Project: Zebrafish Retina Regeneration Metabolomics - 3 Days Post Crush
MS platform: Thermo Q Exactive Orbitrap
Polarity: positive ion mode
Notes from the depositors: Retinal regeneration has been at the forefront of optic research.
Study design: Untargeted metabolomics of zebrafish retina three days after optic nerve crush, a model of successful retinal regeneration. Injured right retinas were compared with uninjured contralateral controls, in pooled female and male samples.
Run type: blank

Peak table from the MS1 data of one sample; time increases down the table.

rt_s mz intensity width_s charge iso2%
704 109.065 3.8e4 206 - -
704 824.770 3.1e4 4 - -
704 371.315 2.8e4 48 - -
704 250.903 2.5e4 19 - -
704 143.070 2.5e4 32 - -
705 251.164 3.1e4 94 - -
705 149.096 2.8e4 94 - -
705 285.298 2.6e4 34 - -
705 180.159 2.0e4 14 - -
706 306.300 3.3e4 5 - -
706 332.279 3.2e4 15 - -
706 150.091 2.7e4 19 - -
706 642.342 2.6e4 15 - -
708 185.117 5.7e4 14 - -
708 263.970 4.4e4 116 - -
708 299.258 3.1e4 38 - -
708 393.291 2.8e4 68 - -
708 145.133 2.7e4 18 - -
708 192.998 2.2e4 7 - -
709 144.102 3.0e4 63 - -
709 130.123 2.9e4 13 - -
709 152.100 2.8e4 5 - -
709 199.101 2.6e4 48 - -
709 200.164 2.3e4 10 - -
709 113.133 2.3e4 17 - -
710 227.164 3.1e4 69 - -
711 174.992 3.4e4 174 - -
711 224.149 2.3e4 9 - -
713 302.269 2.6e4 44 - -
713 116.096 2.4e4 8 - -
713 308.279 2.2e4 6 - -
714 282.279 3.6e4 124 - -
714 208.170 3.1e4 24 - -
714 212.100 3.0e4 82 - -
714 291.253 2.7e4 27 - -
714 556.442 2.5e4 6 - -
715 114.111 2.7e4 20 - -
716 663.453 3.6e4 128 - -
716 187.096 3.2e4 45 - -
716 306.272 3.0e4 13 - -
716 201.976 2.9e4 7 - -
716 129.110 2.7e4 28 - -
717 127.075 4.7e4 31 - -
717 240.232 2.7e4 27 - -
717 345.181 2.7e4 18 - -
719 277.922 2.8e4 14 - -
719 285.298 2.7e4 22 - -
719 73.029 2.5e4 10 - -
720 293.196 3.1e4 112 - -
720 194.147 2.5e4 15 - -
721 97.102 3.2e4 16 - -
721 206.139 2.5e4 10 - -
722 170.154 3.0e4 21 - -
722 377.326 2.7e4 13 - -
722 201.123 2.4e4 23 - -
722 222.185 2.3e4 14 - -
724 135.099 3.6e4 141 - -
724 213.148 3.3e4 9 - -
724 227.154 2.5e4 10 - -
725 114.111 3.0e4 39 - -
725 283.263 2.3e4 17 - -
726 173.117 3.4e4 277 - -
726 116.096 2.0e4 8 - -
727 212.164 2.8e4 9 - -
728 185.117 6.2e4 38 - -
728 330.008 3.3e4 331 - -
728 150.091 3.1e4 20 - -
728 176.126 3.1e4 70 - -
729 271.227 3.4e4 98 - -
729 108.045 3.3e4 14 - -
729 193.122 3.1e4 31 - -
729 194.147 2.8e4 10 - -
729 148.089 2.7e4 8 - -
729 556.442 2.5e4 20 - -
729 90.064 2.4e4 27 - -
729 179.091 2.4e4 9 - -
729 136.076 2.2e4 9 - -
730 269.175 3.5e4 109 - -
730 224.149 2.7e4 18 - -
730 179.996 2.7e4 10 - -
730 238.165 2.5e4 9 - -
731 332.279 3.1e4 8 - -
731 304.066 2.4e4 17 - -
731 196.170 2.3e4 16 - -
732 426.324 3.7e4 50 - -
732 192.998 3.0e4 27 - -
732 225.110 2.8e4 79 - -
732 436.254 2.5e4 17 - -
732 242.284 2.4e4 8 - -
733 210.980 4.1e4 180 - -
733 213.147 3.3e4 19 - -
734 239.200 3.3e4 37 - -
734 130.967 2.8e4 19 - -
734 224.186 2.2e4 10 - -
736 122.081 2.6e4 9 - -
738 269.247 3.1e4 61 - -
738 97.040 3.0e4 83 - -
738 207.123 2.7e4 45 - -
738 138.103 2.6e4 27 - -
738 88.040 2.4e4 12 - -
739 393.291 3.8e4 80 - -
739 328.011 3.6e4 345 - -
739 116.096 2.5e4 10 - -
740 240.131 3.7e4 150 - -
740 183.174 3.4e4 124 - -
740 236.979 2.5e4 20 - -
740 283.263 2.1e4 9 - -
741 177.139 2.6e4 13 - -
741 140.107 2.3e4 15 - -
741 332.279 2.2e4 6 - -
742 256.935 2.8e4 6 - -
742 227.154 2.7e4 8 - -
743 213.149 3.5e4 21 - -
743 212.164 2.7e4 15 - -
744 122.060 3.2e4 127 - -
744 385.350 3.0e4 28 - -
744 143.070 2.5e4 12 - -
744 103.095 2.1e4 8 - -
745 201.123 3.3e4 35 - -
745 550.217 2.6e4 25 - -
745 115.131 2.5e4 22 - -
746 250.972 3.3e4 75 - -
746 200.201 3.1e4 62 - -
746 187.096 2.8e4 45 - -
746 99.044 2.6e4 28 - -
747 448.337 2.9e4 15 - -
747 227.164 2.8e4 24 - -
748 229.974 4.2e4 95 - -
748 194.147 2.7e4 8 - -
748 137.060 2.7e4 9 - -
748 371.315 2.7e4 38 - -
748 327.078 2.6e4 25 - -
748 145.133 2.4e4 7 - -
748 165.147 2.1e4 9 - -
750 148.089 2.3e4 9 - -
751 217.113 3.5e4 23 - -
751 299.258 2.9e4 12 - -
751 130.967 2.6e4 9 - -
753 198.185 2.9e4 52 - -
754 172.106 2.7e4 14 - -
754 82.066 2.7e4 13 - -
755 81.045 3.0e4 62 - -
756 150.091 2.4e4 9 - -
758 137.096 4.0e4 222 - -
758 200.164 2.9e4 50 - -
759 212.100 3.2e4 36 - -
759 234.178 2.4e4 15 - -
759 108.045 2.4e4 19 - -
760 140.107 2.8e4 18 - -
760 207.123 2.8e4 12 - -
760 299.061 2.6e4 21 - -
760 291.253 2.6e4 24 - -
761 610.184 3.7e4 152 - -
761 156.063 2.7e4 28 - -
761 178.123 2.3e4 5 - -
762 345.181 3.1e4 57 - -
762 299.258 3.1e4 13 - -
763 213.148 3.3e4 10 - -
763 138.103 2.8e4 17 - -
765 185.117 6.2e4 16 - -
765 176.959 3.6e4 81 - -
765 236.979 2.4e4 7 - -
765 129.110 2.4e4 12 - -
766 206.121 3.9e4 163 - -
766 468.389 3.5e4 104 - -
766 614.483 3.2e4 15 - -
766 556.442 3.0e4 17 - -
766 298.082 2.8e4 10 - -
766 225.148 2.4e4 7 - -
766 240.144 2.3e4 8 - -
767 222.185 2.9e4 17 - -
767 291.253 2.7e4 17 - -
769 293.196 3.6e4 70 - -
769 239.200 2.9e4 36 - -
770 201.123 2.9e4 8 - -
770 292.220 2.4e4 9 - -
771 141.164 3.5e4 101 - -
771 190.159 2.7e4 13 - -
771 99.044 2.6e4 15 - -
772 210.134 5.3e4 131 - -
772 198.185 2.5e4 10 - -
772 82.066 2.4e4 7 - -
773 156.102 3.7e4 115 - -
773 97.040 3.0e4 21 - -
773 180.159 2.6e4 18 - -
773 172.106 2.5e4 8 - -
774 126.022 2.6e4 15 - -
775 139.963 3.5e4 71 - -
775 108.045 2.9e4 6 - -
775 332.279 2.7e4 21 - -
776 237.225 3.5e4 69 - -
776 213.148 3.0e4 14 - -
776 240.232 2.5e4 27 - -
776 327.078 2.4e4 9 - -
777 308.279 2.9e4 12 - -
777 285.298 2.7e4 12 - -
778 138.103 3.3e4 32 - -
778 193.122 2.9e4 7 - -
780 130.966 2.5e4 18 - -
781 426.324 3.3e4 29 - -
781 239.200 3.0e4 9 - -
781 550.217 2.5e4 12 - -
782 306.300 3.5e4 111 - -
783 213.148 3.7e4 9 - -
783 371.315 3.1e4 20 - -
783 448.337 3.1e4 18 - -
783 165.925 3.1e4 21 - -
783 201.123 3.0e4 21 - -
783 388.254 2.7e4 13 - -
784 176.126 2.9e4 16 - -
784 170.154 2.9e4 21 - -
784 192.998 2.8e4 20 - -
784 200.164 2.7e4 14 - -
784 115.112 2.5e4 5 - -
785 217.112 3.2e4 8 - -
785 537.164 3.1e4 117 - -
785 299.061 2.7e4 14 - -
786 512.415 3.5e4 85 - -
786 310.235 3.4e4 109 - -
787 122.071 2.2e4 16 - -
788 144.102 3.3e4 42 - -
790 227.164 3.1e4 22 - -
790 385.350 2.8e4 25 - -
791 264.253 3.6e4 153 - -
791 213.148 3.2e4 15 - -
791 224.149 3.2e4 66 - -
791 198.185 2.9e4 32 - -
791 298.082 2.7e4 24 - -
791 199.101 2.4e4 5 - -
792 151.075 3.4e4 23 - -
792 177.127 3.2e4 125 - -
792 291.253 3.1e4 13 - -
792 225.110 3.1e4 8 - -
792 194.190 2.8e4 7 - -
792 150.091 2.6e4 32 - -
792 125.107 2.5e4 7 - -
793 127.075 4.7e4 30 - -
793 130.123 2.8e4 90 - -
793 217.159 2.8e4 24 - -
794 436.254 3.1e4 12 - -
795 251.200 3.2e4 110 - -
795 212.100 2.5e4 8 - -
796 194.147 2.8e4 14 - -
796 614.483 2.7e4 18 - -
797 148.089 2.6e4 19 - -
797 82.066 2.5e4 14 - -
797 129.110 2.4e4 8 - -
798 139.963 3.6e4 46 - -
798 207.123 3.0e4 15 - -
798 81.045 2.7e4 7 - -
799 145.133 3.2e4 7 - -
800 179.143 3.6e4 86 - -
800 148.105 3.0e4 8 - -
800 238.216 2.9e4 20 - -
800 99.044 2.8e4 16 - -
801 200.164 2.7e4 10 - -
803 217.113 3.7e4 15 - -
803 176.959 3.0e4 41 - -
803 97.040 2.9e4 31 - -
803 108.045 2.9e4 17 - -
803 240.232 2.8e4 20 - -
803 299.061 2.5e4 5 - -
804 345.181 3.4e4 10 - -
804 142.086 3.4e4 129 - -
804 149.096 2.7e4 17 - -
805 271.227 2.8e4 19 - -
806 269.247 3.5e4 27 - -
806 172.097 3.5e4 199 - -
806 131.070 3.3e4 194 - -
806 170.154 2.6e4 16 - -
806 327.078 2.5e4 5 - -
807 187.096 2.9e4 20 - -
808 244.191 3.7e4 162 - -
808 90.064 3.2e4 80 - -
808 156.063 3.0e4 15 - -
808 212.100 2.8e4 19 - -
808 250.201 2.7e4 10 - -
809 199.133 3.5e4 63 - -
809 272.185 3.4e4 30 - -
809 136.074 2.5e4 8 - -
810 426.324 3.9e4 60 - -
810 151.075 2.5e4 8 - -
811 114.111 3.4e4 31 - -
811 158.118 3.3e4 130 - -
811 512.415 3.3e4 29 - -
811 251.200 2.9e4 18 - -
812 213.148 3.3e4 15 - -
812 150.091 2.8e4 7 - -
813 219.114 3.9e4 376 - -
813 239.200 3.6e4 31 - -
813 642.342 3.6e4 103 - -
813 214.253 3.0e4 8 - -
813 240.232 3.0e4 19 - -
814 173.117 3.6e4 43 - -
815 251.164 3.4e4 42 - -
815 263.970 3.4e4 21 - -
816 250.972 2.7e4 6 - -
816 201.123 2.4e4 9 - -
816 202.144 2.4e4 12 - -
817 291.253 3.0e4 16 - -
817 187.096 2.7e4 22 - -
818 176.126 3.5e4 22 - -
819 177.127 3.3e4 8 - -
819 97.102 2.8e4 8 - -
819 302.269 2.8e4 29 - -
820 448.337 3.5e4 7 - -
821 108.083 3.6e4 22 - -
821 194.190 2.9e4 16 - -
821 388.254 2.7e4 10 - -
821 180.159 2.7e4 8 - -
822 213.148 3.2e4 12 - -
823 198.222 3.1e4 38 - -
823 158.118 3.0e4 14 - -
825 185.117 6.1e4 86 - -
825 110.060 3.7e4 111 - -
825 138.103 3.4e4 7 - -
825 141.164 3.3e4 43 - -
825 136.073 3.0e4 6 - -
825 332.279 2.4e4 12 - -
826 148.105 2.5e4 8 - -
826 81.045 2.4e4 8 - -
826 136.048 2.4e4 14 - -
828 204.138 3.6e4 31 - -
828 306.272 3.5e4 122 - -
829 122.082 3.0e4 12 - -
830 154.123 3.9e4 112 - -
830 173.117 3.2e4 6 - -
831 234.178 3.3e4 7 - -
831 217.103 3.2e4 13 - -
831 233.190 2.9e4 17 - -
831 271.226 2.8e4 12 - -
831 201.123 2.4e4 9 - -
832 109.065 3.8e4 76 - -
832 299.258 3.7e4 65 - -
832 251.200 3.1e4 18 - -
832 222.185 2.9e4 19 - -
833 227.164 3.1e4 49 - -
833 90.064 2.8e4 7 - -
833 187.133 2.4e4 9 - -
834 213.148 3.7e4 10 - -
834 556.441 3.4e4 13 - -
834 298.082 2.9e4 6 - -
834 194.147 2.9e4 8 - -
835 195.110 4.2e4 187 - -
836 182.154 3.8e4 130 - -
836 217.112 3.6e4 5 - -
837 156.102 3.8e4 59 - -
837 98.072 3.3e4 108 - -
837 310.235 3.0e4 5 - -
837 229.974 2.9e4 32 - -
837 550.217 2.7e4 7 - -
838 345.180 3.2e4 14 - -
839 371.315 3.0e4 41 - -
839 263.970 3.0e4 9 - -
840 165.127 3.9e4 185 - -
840 191.147 3.1e4 17 - -
840 99.044 2.9e4 10 - -
840 145.954 2.4e4 9 - -
841 177.127 4.2e4 26 - -
841 212.100 3.4e4 21 - -
841 165.925 2.9e4 24 - -
841 126.055 2.5e4 6 - -
842 176.126 4.3e4 47 - -
842 200.201 3.8e4 102 - -
842 239.200 3.0e4 18 - -
842 187.096 2.8e4 15 - -
842 271.226 2.4e4 9 - -
843 122.060 4.4e4 34 - -
843 75.045 3.8e4 17 - -
843 200.164 3.4e4 27 - -
844 201.976 3.9e4 169 - -
844 332.279 2.6e4 16 - -
845 361.365 4.0e4 96 - -
845 251.164 3.6e4 18 - -
847 225.110 3.7e4 12 - -
847 141.164 3.5e4 36 - -
847 388.254 3.2e4 36 - -
847 194.147 2.8e4 5 - -
847 144.175 2.5e4 23 - -
848 196.170 3.4e4 15 - -
848 192.998 2.9e4 5 - -
849 127.075 5.0e4 39 - -
849 448.337 4.1e4 16 - -
849 256.300 4.0e4 69 - -
849 236.172 3.3e4 61 - -
849 138.103 2.9e4 9 - -
849 88.040 2.8e4 8 - -
849 207.123 2.6e4 10 - -
850 214.253 3.7e4 8 - -
850 550.217 3.2e4 7 - -
850 242.211 2.8e4 15 - -
850 90.064 2.8e4 20 - -
851 206.121 3.8e4 21 - -
851 338.230 3.8e4 40 - -
851 98.072 3.6e4 25 - -
851 135.003 3.4e4 6 - -
852 198.185 4.1e4 43 - -
852 116.096 2.7e4 7 - -
853 110.060 4.2e4 25 - -
853 186.981 3.8e4 12 - -
